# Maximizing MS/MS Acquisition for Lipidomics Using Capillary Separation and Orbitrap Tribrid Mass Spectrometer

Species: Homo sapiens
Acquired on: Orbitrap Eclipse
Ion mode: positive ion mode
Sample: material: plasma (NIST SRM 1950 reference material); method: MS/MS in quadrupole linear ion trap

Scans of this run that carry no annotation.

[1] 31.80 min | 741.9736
Large: 183.8690	184.1740	185.1371	186.0871	410.6930	452.6880	467.3411	467.9630	494.7540	509.8931	536.8021	537.1490	576.8730	600.9850	618.8760 | Medium: 298.9570	397.9501	466.5520	481.9051	597.2780	617.8410	724.2560

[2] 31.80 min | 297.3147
Large: 57.0041	72.9941	224.9850	227.0010 | Medium: 54.9600	69.0510	70.9981	75.0240	81.0620	83.0890	91.0991	93.0130	97.1140	111.1350	121.0380	133.1150	135.0320	225.9630	229.0511	280.8850	281.2460	283.0660

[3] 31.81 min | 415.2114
Large: 119.1080	120.0410 | Medium: 91.0081	345.8500 | Small: 73.0901	111.0820	123.0701	128.9851	133.1350	202.1300	216.2751

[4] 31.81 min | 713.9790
Large: 382.6610	397.7390	424.8510	466.8500	508.7780	540.8080	576.9800	603.9921 | Medium: 355.0190	399.0190	439.8021	440.2410	453.7020	481.9810	509.1230	512.8080	513.3950	513.8850	534.7570	561.9550	562.8600	589.9520

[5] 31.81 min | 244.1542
Large: 55.0580	73.0010	83.0171	244.1560 | Medium: 84.9860	112.0811	149.1250	158.0431	159.8500	163.1260	170.0090	180.1830	181.0330	191.2411	214.0760	216.1730	226.0710 | Small: 56.9930	113.9240	127.0391	129.8991	227.0240

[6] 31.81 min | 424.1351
Large: 99.0510	353.8270 | Medium: 56.9540	88.9871	122.9591	133.0090	141.9940	238.9970	284.8680	352.0620	368.2490 | Small: 54.9460	71.0920	97.0770	97.9620	101.0960	245.0491	283.7080	285.2860	296.1040	355.1690	406.2601

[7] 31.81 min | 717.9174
Large: 183.9920 | Medium: 86.0650	358.7141	359.0410	386.7740	401.9110	428.7520	443.7800	453.9401	470.8310	484.8521	511.9110	512.8210	517.1410	523.7211	545.1140	566.0171	581.0150	593.7791	607.9360 | Small: 481.6581	522.6280

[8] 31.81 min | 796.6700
Large: 184.0741	264.2590 | Medium: 252.2950	616.6821 | Small: 86.0910	185.0551	618.6580

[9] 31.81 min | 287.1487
Large: 54.9740	57.0010	69.0690	81.1151	99.1010	111.1271	125.0161	159.1111	161.1040	269.0911 | Medium: 64.9250	83.0641	84.9531	109.0520	121.0721	133.1551	146.9440	149.0460	163.0180	171.0240	175.0661	231.1060

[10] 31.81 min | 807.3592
Large: 184.0641 | Medium: 86.1101	185.0450	624.5980	748.5681 | Small: 146.9970

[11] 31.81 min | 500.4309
Large: 73.9331 | Medium: 57.0391	58.9210	185.1711	203.0160	444.3170 | Small: 117.0920

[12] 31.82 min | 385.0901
Large: 221.0900	222.1310	224.9790	226.0060	239.1440	240.0470	300.0090	357.7200 | Medium: 72.9491	74.0650	91.0110	148.9980	150.0130	167.0060	168.0370	227.1200	227.9830	281.9680	295.9410	296.2920	299.1630	327.0470

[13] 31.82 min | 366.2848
Large: 56.9420	58.8920	69.0030	83.0690	101.1210 | Medium: 67.0300	71.0150	71.9210	81.0830	95.0170	108.9800	114.1101	114.8470	121.0290	123.0140	128.1091	142.0020	150.8571	287.9930	289.3191	318.1690	324.7070

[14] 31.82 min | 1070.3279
Large: 285.1170	299.0070	355.0261	358.9740 | Medium: 167.0571	223.1751	239.2430	281.1970	341.1610	371.0850	414.9670 | Small: 149.0290	269.0890	283.0851	296.9380	339.0791	429.0750

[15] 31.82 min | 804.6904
Large: 184.0741	185.0721 | Medium: 86.1121	186.0491	621.5540	745.5151 | Small: 146.9270

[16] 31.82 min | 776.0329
Large: 184.0461	315.3010	384.7320	426.8370	468.8170	483.8230	510.9020	514.8710	542.8521	578.8870	606.0190	715.9720 | Medium: 314.2200	356.8110	400.7930	441.6790	514.3950	515.8750	541.9641	553.0801	564.9000	592.5031

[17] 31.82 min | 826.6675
Large: 184.0441	767.6990 | Medium: 86.0321	641.6620	642.6160	643.6771 | Small: 185.0290	766.5831

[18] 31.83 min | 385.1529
Large: 149.0081	221.1270	223.0920	225.0480	226.0670	227.0820	239.1930	301.1400 | Medium: 73.0190	90.9791	99.0320	151.0421	166.9680	169.0480	221.9841	229.0020	240.1340	240.8960	241.2170	297.0401	298.9930	358.9181

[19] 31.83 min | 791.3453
Large: 184.0421 | Medium: 264.2340	314.3130	733.5630	775.3730 | Small: 262.2050	651.5290

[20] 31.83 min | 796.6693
Large: 184.0630	264.2761 | Medium: 185.0780	252.2030	265.2491	617.6840 | Small: 253.2870	619.7280

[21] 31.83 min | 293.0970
Large: 101.0270	123.0240	149.0110 | Medium: 56.9031	58.9470	69.0570	81.0620	83.0551	94.9671	109.0570	121.0510	179.1390	181.1200	191.0460	197.0470	209.2060	233.1140	251.0571	275.0970 | Small: 70.9911	167.0550	176.9260

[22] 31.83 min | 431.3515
Large: 56.9140	72.9081	91.0570	167.0620	361.1380 | Medium: 69.0371	71.0850	85.0350	125.0791	148.9401	151.1960	164.9071	166.0930	178.8790	189.0060	193.1750	207.1250	221.1230	343.1501	358.9820	359.8820	413.9281

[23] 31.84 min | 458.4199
Large: 127.1031	181.0880	203.0600	308.3060 | Medium: 74.0931	88.0990	109.0570	119.0401	120.8800	138.9401	153.0980	185.1180	198.9850	247.1850	315.0721	356.9420	358.9600	404.0970	423.3970	440.2491 | Small: 209.9450	441.3910

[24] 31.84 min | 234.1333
Large: 56.9551	179.0750 | Medium: 95.0451	122.9230	217.1091 | Small: 81.0080	101.1111	109.0751	175.1650

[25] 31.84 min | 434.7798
Large: 98.9100 | Medium: 75.0471	100.9831	102.1301	123.1520	184.0650	201.9741	208.8370	210.8690	213.0091	284.1950	285.2170	334.6940	384.6920 | Small: 144.9470	211.1850	234.1310	245.0851

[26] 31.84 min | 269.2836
Large: 54.9591	99.0120 | Medium: 57.0140	81.0030	83.0900	97.0120 | Small: 68.9450	85.0920	109.1011	123.0720	125.0640

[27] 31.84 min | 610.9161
Large: 355.0461	356.1310 | Medium: 72.9470	90.9060	239.0271	284.8720	285.9810	298.7971	299.1690	300.1740	346.3101	356.7050	384.7150	402.0230	426.7801	441.7480	468.8590	510.8530	514.7560	515.4321	542.8240	575.4031

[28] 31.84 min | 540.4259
Large: 340.3380	540.4320 | Medium: 81.0130	123.0110	133.0200	184.2100	239.2191	283.2180	300.3550	301.0150	303.0741	335.3660	340.8380	366.2770	507.0470 | Small: 84.0411	89.0571	202.0060	267.1790	376.0650	416.7570	482.7201

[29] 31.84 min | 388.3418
Large: 101.0540	111.1280	129.0320	146.9641 | Medium: 56.9710	70.9770	73.0040	223.0581	225.9090	227.0121	228.0051	240.1080	285.0760	355.0911 | Small: 91.1060	149.0140	167.0301	225.0920	241.0890	241.9901	284.7070	360.9790

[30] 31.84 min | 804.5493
Large: 184.0901	185.0600	621.5270 | Medium: 86.0881	146.9920	186.0611	551.2891	599.5400	745.5290 | Small: 187.0510	495.3480	607.4341
